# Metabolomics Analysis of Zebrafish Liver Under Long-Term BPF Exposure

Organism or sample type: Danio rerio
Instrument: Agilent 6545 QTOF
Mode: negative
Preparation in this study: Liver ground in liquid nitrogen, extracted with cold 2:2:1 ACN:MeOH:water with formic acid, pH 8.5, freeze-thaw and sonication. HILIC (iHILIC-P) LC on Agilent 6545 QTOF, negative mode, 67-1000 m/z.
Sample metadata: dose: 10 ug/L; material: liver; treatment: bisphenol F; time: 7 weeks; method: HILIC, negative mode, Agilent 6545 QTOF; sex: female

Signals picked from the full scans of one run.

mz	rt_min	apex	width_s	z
254.0	3.86	6.6e2	17	-
85.0	3.86	5.4e2	7	-
129.0	3.87	2.2e3	22	-
149.0	3.87	8.4e2	31	-
229.0	3.87	7.2e2	19	-
164.1	3.89	2.2e3	14	-
157.1	3.91	4.4e2	10	-
356.1	3.92	4.2e2	9	-
169.1	4.02	1.2e3	19	-
178.1	4.04	6.4e3	9	1
116.1	4.06	2.4e3	9	-
162.1	4.06	8.9e2	10	-
384.2	4.09	7.8e2	7	-
267.1	4.14	9.6e3	10	1
130.1	4.14	8.8e3	10	1
135.0	4.14	7.0e3	9	1
470.2	4.16	5.8e2	9	-
160.1	4.17	1.7e3	9	-
204.1	4.17	5.4e2	12	-
158.1	4.19	1.4e3	11	-
202.1	4.19	1.1e3	11	-
264.1	4.19	7.0e2	10	-
144.1	4.21	6.6e2	14	-
320.1	4.27	2.0e3	12	1
446.1	4.27	6.0e2	11	-
126.0	4.31	1.4e3	11	-
317.0	4.36	1.8e3	28	-
346.1	4.39	8.5e2	15	-
376.9	4.41	7.2e2	18	-
301.0	4.42	5.0e2	20	-
173.0	4.44	9.5e2	19	-
91.0	4.46	2.1e3	22	-
126.0	4.46	1.5e3	9	-
299.0	4.47	4.0e3	20	1
343.1	4.47	1.7e3	7	1
125.0	4.52	8.6e4	22	1
128.0	4.52	1.2e4	7	1
80.0	4.52	1.5e3	22	-
196.1	4.52	7.6e2	6	-
315.0	4.54	3.5e3	6	-
144.0	4.54	8.4e2	5	-
189.0	4.57	1.7e4	7	1
146.0	4.57	2.9e3	7	-
187.1	4.57	1.3e3	8	-
138.0	4.57	8.5e2	7	-
179.1	4.59	4.2e3	6	-
150.0	4.59	7.5e2	8	-
151.0	4.59	4.9e2	10	-
148.0	4.60	1.3e3	6	-
203.1	4.64	1.4e3	8	-
140.9	4.67	1.1e3	8	-
332.9	4.67	6.3e2	8	-
80.9	4.69	9.4e3	8	-
78.9	4.69	8.2e3	8	-
252.9	4.69	3.7e3	8	1
254.9	4.69	3.5e3	8	1
142.9	4.69	1.1e3	7	-
87.0	4.69	4.9e2	17	-
270.9	4.70	3.2e3	10	-
272.9	4.70	3.2e3	9	-
330.9	4.70	6.7e2	8	-
202.1	4.72	1.9e3	10	-
366.1	4.75	5.8e2	10	-
116.9	4.79	9.8e2	11	-
171.0	4.79	7.8e2	27	-
171.0	4.79	6.5e2	7	-
153.0	4.79	6.5e2	4	-
154.9	4.79	5.9e2	7	-
173.0	4.80	3.4e3	7	1
194.9	4.80	1.5e3	12	-
146.1	4.80	5.5e2	4	-
237.1	4.80	4.4e2	56	-
105.0	4.82	7.4e2	8	-
236.1	4.82	4.4e2	7	-
171.1	4.85	1.7e3	8	-
286.9	4.87	7.3e2	12	-
123.9	4.87	6.8e2	19	-
208.9	4.89	5.5e3	13	1
210.9	4.90	2.5e3	12	-
229.0	4.90	2.2e3	14	-
312.9	4.90	4.7e2	5	-
116.1	4.92	3.7e3	9	1
173.1	4.92	1.3e3	9	-
132.0	4.92	9.7e2	8	-
246.1	4.92	9.1e2	10	-
132.9	4.92	6.8e2	8	-
256.1	4.92	4.6e2	11	-
97.0	4.94	1.4e4	8	-
227.0	4.94	6.5e3	14	-
99.0	4.94	4.4e3	8	-
134.9	4.94	9.9e2	8	-
197.8	4.94	9.8e2	7	-
195.8	4.94	7.5e2	7	-
134.9	4.94	6.8e2	9	-
131.0	4.94	6.8e2	9	-
199.8	4.94	5.0e2	6	-
113.0	4.94	4.7e2	44	-
212.0	4.97	5.9e2	7	-
226.0	4.97	4.9e2	12	-
114.1	4.99	6.0e3	9	-
149.0	4.99	9.6e2	10	-
348.9	4.99	6.1e2	13	-
133.0	4.99	5.0e2	19	-
228.0	4.99	4.6e2	11	-
179.1	5.00	2.3e3	10	-
346.9	5.00	6.5e2	15	-
282.1	5.02	1.3e3	10	-
215.0	5.02	5.5e2	14	-
125.9	5.02	5.4e2	20	-
135.0	5.07	6.6e3	9	1
309.0	5.07	4.6e2	9	-
138.0	5.10	2.2e3	9	-
129.0	5.10	1.6e3	58	-
312.0	5.10	6.1e2	6	-
220.1	5.10	4.9e2	10	-
115.1	5.10	4.8e2	18	-
173.0	5.12	7.8e3	26	1
339.9	5.12	6.3e2	88	-
310.1	5.17	1.3e3	8	-
154.9	5.18	9.2e2	25	-
173.0	5.25	4.7e3	25	1
337.9	5.25	1.5e3	96	-
232.9	5.27	6.4e2	23	-
140.1	5.27	4.3e2	35	-
95.0	5.28	1.2e4	105	-
215.1	5.28	4.6e2	32	-
116.0	5.28	4.3e2	11	-
184.1	5.30	4.8e2	75	-
165.0	5.32	7.4e3	8	-
77.0	5.32	8.0e2	73	-
180.1	5.33	2.1e3	8	-
354.0	5.33	6.3e2	7	-
280.1	5.37	2.2e3	9	1
222.1	5.37	6.8e2	10	-
135.0	5.40	2.8e4	8	1
327.1	5.40	1.4e3	8	-
309.0	5.40	1.1e3	9	-
101.0	5.40	1.0e3	12	-
239.0	5.40	6.9e2	9	-
145.0	5.42	5.4e2	16	-
335.0	5.42	4.7e2	9	-
315.1	5.42	4.4e2	5	-
191.1	5.42	4.3e2	7	-
127.1	5.47	1.5e3	6	-
185.0	5.47	5.4e2	6	-
167.0	5.48	3.0e3	7	-
154.0	5.48	4.8e2	13	-
102.1	5.50	1.6e3	8	-
377.0	5.52	5.4e2	7	-
395.1	5.53	3.3e3	14	1
403.0	5.57	1.6e3	11	1
407.1	5.57	1.5e3	7	-
429.1	5.57	7.1e2	7	-
185.0	5.57	6.3e2	13	-
385.0	5.57	5.5e2	10	-
188.0	5.57	4.6e2	8	-
402.0	5.57	4.3e2	11	-
414.1	5.58	2.3e3	8	-
203.1	5.60	3.3e5	11	1
415.1	5.60	1.2e4	7	1
99.0	5.60	3.2e3	13	-
307.0	5.60	6.8e2	11	-
104.0	5.62	4.6e3	34	-
171.0	5.62	2.3e3	10	-
113.0	5.62	2.0e3	5	-
174.0	5.62	1.2e3	12	-
391.1	5.63	9.5e3	7	1
383.1	5.65	4.3e3	10	1
390.1	5.65	1.9e3	8	-
487.1	5.65	1.4e3	9	-
113.0	5.67	2.4e3	4	-
455.1	5.72	5.3e2	7	-
245.0	5.73	7.3e3	7	1
366.1	5.75	1.0e3	21	-
85.0	5.75	5.7e2	23	-
376.1	5.75	4.9e2	7	-
248.1	5.77	6.0e2	7	-
463.1	5.77	5.8e2	18	-
189.0	5.77	4.9e2	19	-
784.2	5.78	1.5e3	9	1
361.0	5.78	1.5e3	16	-
209.0	5.78	8.5e2	21	-
344.1	5.78	6.2e2	8	-
215.1	5.78	4.5e2	24	-
147.0	5.80	1.3e3	59	-
116.9	5.80	1.3e3	26	-
217.0	5.80	1.1e3	21	-
354.1	5.81	5.9e2	10	-
195.1	5.83	6.6e3	9	1
191.0	5.83	2.3e3	63	-
227.0	5.83	9.5e2	15	-
236.1	5.83	6.6e2	9	-
349.2	5.83	6.3e2	15	-
353.1	5.83	4.5e2	15	-
283.0	5.86	1.0e3	21	-
215.0	5.88	3.5e3	20	1
149.0	5.88	7.3e2	22	-
107.0	5.88	5.4e2	15	-
242.1	5.88	5.0e2	22	-
179.1	5.90	2.4e4	16	1
